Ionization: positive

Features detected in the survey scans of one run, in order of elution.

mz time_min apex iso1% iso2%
544.488 16.02 7.6e1 - -
649.646 16.02 4.9e1 - -
352.299 16.02 4.5e1 - -
382.334 16.02 3.8e1 - -
663.465 16.02 3.6e1 - -
597.609 16.02 3.6e1 - -
174.961 16.02 3.2e1 - -
568.581 16.02 1.1e2 - -
549.520 16.02 9.3e1 - -
497.487 16.02 6.2e1 - -
623.626 16.02 5.1e1 - -
647.635 16.02 5.1e1 - -
349.294 16.02 4.0e1 - -
494.806 16.02 3.9e1 - -
616.580 16.03 1.0e2 - -
581.579 16.03 9.5e1 - -
626.567 16.03 8.1e1 - -
603.549 16.03 8.0e1 - -
515.423 16.03 7.0e1 - -
502.422 16.03 6.5e1 - -
419.331 16.03 5.2e1 - -
457.357 16.03 4.9e1 - -
668.596 16.03 4.3e1 - -
474.411 16.03 4.0e1 - -
154.988 16.03 3.2e1 - -
588.407 16.03 3.1e1 - -
582.591 16.04 1.1e2 - -
467.429 16.04 8.8e1 - -
451.396 16.04 7.8e1 - -
598.504 16.04 7.4e1 - -
513.421 16.04 7.3e1 - -
459.349 16.04 6.8e1 - -
453.412 16.04 5.3e1 - -
611.185 16.04 3.2e1 - -
441.365 16.05 1.0e2 - -
650.654 16.05 9.6e1 - -
615.511 16.05 9.6e1 - -
591.558 16.05 8.6e1 - -
422.370 16.05 8.4e1 - -
553.415 16.05 8.3e1 - -
477.405 16.05 8.3e1 - -
447.367 16.05 8.3e1 - -
532.405 16.05 7.4e1 - -
659.513 16.05 6.4e1 - -
470.463 16.05 5.8e1 - -
415.307 16.05 5.4e1 - -
486.499 16.05 4.1e1 - -
702.711 16.05 4.0e1 - -
142.992 16.05 3.9e1 - -
610.629 16.06 8.6e1 - -
511.486 16.06 8.3e1 - -
544.478 16.06 8.0e1 - -
473.372 16.06 6.7e1 - -
674.648 16.06 6.2e1 - -
409.357 16.06 5.0e1 - -
598.625 16.06 4.2e1 - -
485.492 16.06 3.1e1 - -
382.960 16.06 3.0e1 - -
551.528 16.07 1.0e2 - -
632.603 16.07 9.9e1 - -
466.423 16.07 9.7e1 - -
622.630 16.07 9.4e1 - -
584.489 16.07 8.9e1 - -
672.639 16.07 5.4e1 - -
569.459 16.07 5.4e1 - -
434.366 16.07 5.3e1 - -
352.304 16.07 5.0e1 - -
584.620 16.07 4.3e1 - -
407.336 16.07 4.2e1 - -
575.426 16.07 4.2e1 - -
691.681 16.07 4.1e1 - -
470.366 16.07 4.0e1 - -
692.693 16.07 3.7e1 - -
686.524 16.07 3.6e1 - -
791.596 16.07 3.4e1 - -
145.954 16.07 3.2e1 - -
453.782 16.07 3.0e1 - -
512.517 16.07 1.0e2 43 -
596.605 16.07 9.4e1 - -
491.432 16.07 8.6e1 - -
746.575 16.07 7.7e1 - -
638.650 16.07 7.3e1 - -
555.562 16.07 6.0e1 - -
419.336 16.07 4.6e1 - -
747.569 16.07 4.2e1 - -
500.404 16.07 4.1e1 - -
300.906 16.07 4.1e1 - -
406.348 16.07 3.9e1 - -
527.547 16.07 3.6e1 - -
158.966 16.07 3.5e1 - -
732.560 16.07 3.1e1 - -
630.585 16.08 9.2e1 - -
616.468 16.08 8.2e1 - -
642.593 16.08 7.3e1 - -
681.444 16.08 6.9e1 - -
586.450 16.08 6.0e1 - -
354.296 16.08 5.9e1 - -
394.348 16.08 5.4e1 - -
170.986 16.08 4.6e1 - -
700.547 16.08 4.5e1 - -
